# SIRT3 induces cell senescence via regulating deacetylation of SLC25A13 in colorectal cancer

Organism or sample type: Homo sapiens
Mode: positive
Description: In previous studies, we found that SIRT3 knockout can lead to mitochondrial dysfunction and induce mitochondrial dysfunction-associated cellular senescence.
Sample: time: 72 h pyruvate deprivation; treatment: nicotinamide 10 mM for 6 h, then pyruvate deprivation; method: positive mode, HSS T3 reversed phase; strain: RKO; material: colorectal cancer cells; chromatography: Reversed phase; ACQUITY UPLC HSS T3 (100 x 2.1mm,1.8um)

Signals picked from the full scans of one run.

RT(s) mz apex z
161 138.0423 4.4e6 -
161 102.0550 3.7e6 -
161 110.0348 8.4e5 -
162 102.0914 3.5e6 -
162 136.0612 2.9e6 -
162 137.0403 2.8e6 -
162 98.0965 1.3e6 -
162 99.0554 4.5e5 -
162 506.0885 4.4e5 -
162 302.0902 4.3e5 -
163 99.0441 2.2e6 -
163 113.0595 8.0e5 -
163 128.1066 7.1e5 -
163 461.0796 6.3e5 -
163 195.0644 6.1e5 -
163 96.8410 4.2e5 -
163 171.1009 3.8e5 -
163 288.0938 3.6e5 -
163 103.1117 3.6e5 -
163 215.1381 3.4e5 -
164 88.0759 2.0e6 -
164 175.1069 5.9e5 -
164 137.0591 5.2e5 -
164 695.1296 4.3e5 -
165 136.0612 2.5e6 -
165 364.1345 4.1e5 -
165 157.0853 4.0e5 -
166 218.1126 2.7e6 1
166 955.1459 3.6e5 -
167 102.0914 4.1e6 -
167 90.9479 1.9e6 -
167 124.0390 1.8e6 -
167 230.1126 6.3e5 -
168 424.0998 4.7e5 -
169 101.0961 4.1e6 -
169 148.0963 7.1e5 -
169 160.0242 4.6e5 -
169 118.0862 4.7e6 -
169 85.0844 2.3e6 -
169 90.5261 4.4e5 -
170 82.0735 4.9e5 -
170 141.0904 4.8e5 -
170 111.0803 4.6e5 -
171 79.0216 2.2e6 -
171 113.0595 8.2e5 -
171 210.0600 4.4e5 -
171 369.3498 3.4e5 -
172 102.0550 3.5e6 -
172 176.9712 6.8e5 -
172 97.0398 4.9e5 -
173 99.0441 2.2e6 1
173 631.0703 4.6e5 -
174 81.0702 5.3e6 -
174 142.0493 5.4e5 -
174 211.2048 3.6e5 -
175 88.0759 2.1e6 -
175 113.0595 7.3e5 -
175 221.1526 6.9e5 -
175 161.9687 4.2e5 -
176 103.0390 2.7e6 -
176 136.9942 1.4e6 -
176 115.0752 7.7e5 -
177 158.1533 1.7e6 -
177 137.0337 6.6e5 -
177 296.0614 4.8e5 -
177 320.0894 4.0e6 1
177 194.1168 7.9e5 -
177 224.0768 4.5e5 -
177 131.9739 4.3e5 -
177 177.9915 4.3e5 -
177 274.9708 3.7e5 -
177 205.1174 3.7e5 -
178 87.0807 2.4e6 -
178 162.0577 7.6e5 -
178 297.0812 4.8e5 -
178 362.9783 4.6e5 -
179 137.0397 6.0e6 -
179 138.0540 1.7e6 -
179 119.0853 5.4e5 -
179 99.5312 4.5e5 -
179 296.0187 3.7e5 -
180 175.0009 2.6e6 -
180 171.0061 6.7e5 -
180 94.0401 5.8e5 -
180 427.3760 4.5e5 -
180 113.0959 4.2e5 -
180 236.9695 4.0e5 -
181 110.0348 2.1e6 -
181 100.0394 1.3e6 -
181 158.0805 1.3e6 -
181 107.9504 1.1e6 -
181 311.0385 8.1e5 -
181 142.0858 6.0e5 -
181 269.1595 4.5e5 -
181 136.8384 4.1e5 -
182 102.0550 3.6e6 -
182 137.0970 2.2e6 -
182 137.0538 1.1e6 -
182 745.1261 8.3e5 -
182 113.0594 7.4e5 -
182 127.0749 5.3e5 -
182 229.9736 5.1e5 -
182 136.0376 4.9e5 -
182 96.8411 4.8e5 -
182 139.0747 4.1e5 -
182 208.0628 3.5e5 -
182 199.1068 3.4e5 -
183 274.0797 1.4e6 -
183 160.0304 1.2e6 -
183 246.9761 5.4e5 -
183 143.0697 4.7e5 -
184 81.0702 5.2e6 -
184 119.0350 3.8e6 -
184 500.1012 4.6e5 -
185 266.0871 4.7e6 1
185 253.9719 8.8e5 -
185 541.0449 5.3e5 -
186 110.0348 2.6e6 -
186 94.0401 7.7e5 -
186 233.1121 5.4e5 -
186 280.0835 4.5e5 -
186 371.9991 4.2e5 -
186 744.1232 3.1e6 -
186 120.0653 1.8e6 -
186 95.0857 1.3e6 -
186 162.0754 1.2e6 -
186 151.0747 4.2e5 -
186 184.0572 3.7e5 -
186 173.0803 3.7e5 -
187 90.0551 2.7e6 -
187 87.0443 2.0e6 -
187 122.0597 7.3e5 -
187 148.0597 4.4e5 -
187 239.1477 3.9e5 -
188 102.0914 5.2e6 -
188 85.0287 3.2e6 1
188 103.0390 3.1e6 -
188 126.0546 2.2e6 -
188 108.0443 1.2e6 -
188 113.0232 9.2e5 -
188 291.0808 3.6e5 -
189 124.0390 1.8e6 -
189 182.1028 1.0e6 -
189 126.0659 7.1e5 -
190 290.1331 4.3e6 1
190 258.1078 1.1e6 -
190 189.1226 3.5e5 -
191 81.0702 5.5e6 -
191 85.0651 1.4e6 -
191 206.0472 4.8e5 -
191 297.0811 3.6e5 -
192 90.9479 2.2e6 -
193 118.0860 4.4e6 -
193 248.1480 7.4e5 -
194 171.1484 4.2e6 1
194 152.0700 3.2e6 1
194 100.0838 8.1e5 -
194 134.0595 7.5e5 -
194 158.0917 3.9e5 -
195 101.0961 4.8e6 -
195 87.0807 2.7e6 -
195 121.1220 1.2e6 -
195 124.0753 4.5e5 -
195 90.5260 3.6e5 -
195 156.0761 1.1e6 -
195 132.0939 7.6e5 -
195 113.0595 7.5e5 -
195 130.9661 4.0e5 -
196 126.0546 2.0e6 -
196 219.1734 4.0e5 -
197 166.0716 5.2e6 1
197 99.0441 2.4e6 -
197 132.0958 1.9e6 -
197 115.0751 6.4e5 -
197 260.1956 4.2e5 -
197 169.0488 3.6e5 -
198 152.0559 2.5e6 -
198 386.0452 7.6e5 -
198 140.0699 7.4e5 -
198 971.1416 4.6e5 -
199 405.0074 9.9e5 -
199 155.0808 3.5e5 -
199 344.0895 3.5e5 -
200 298.0940 7.4e5 -
200 322.0752 4.6e5 -
200 304.1124 4.3e5 -
200 261.1432 3.5e5 -
200 167.0694 3.4e5 -
201 136.0751 2.3e6 -
201 211.1180 1.2e6 -
202 98.9842 2.9e6 -
203 81.0702 5.4e6 -
203 366.0946 1.1e6 -
203 91.0392 7.2e5 -
203 349.0526 7.2e5 -
204 101.0961 4.6e6 -
204 155.1059 4.7e5 -
206 115.0751 1.0e6 -
206 625.1119 5.4e5 -
207 271.2254 4.4e5 -
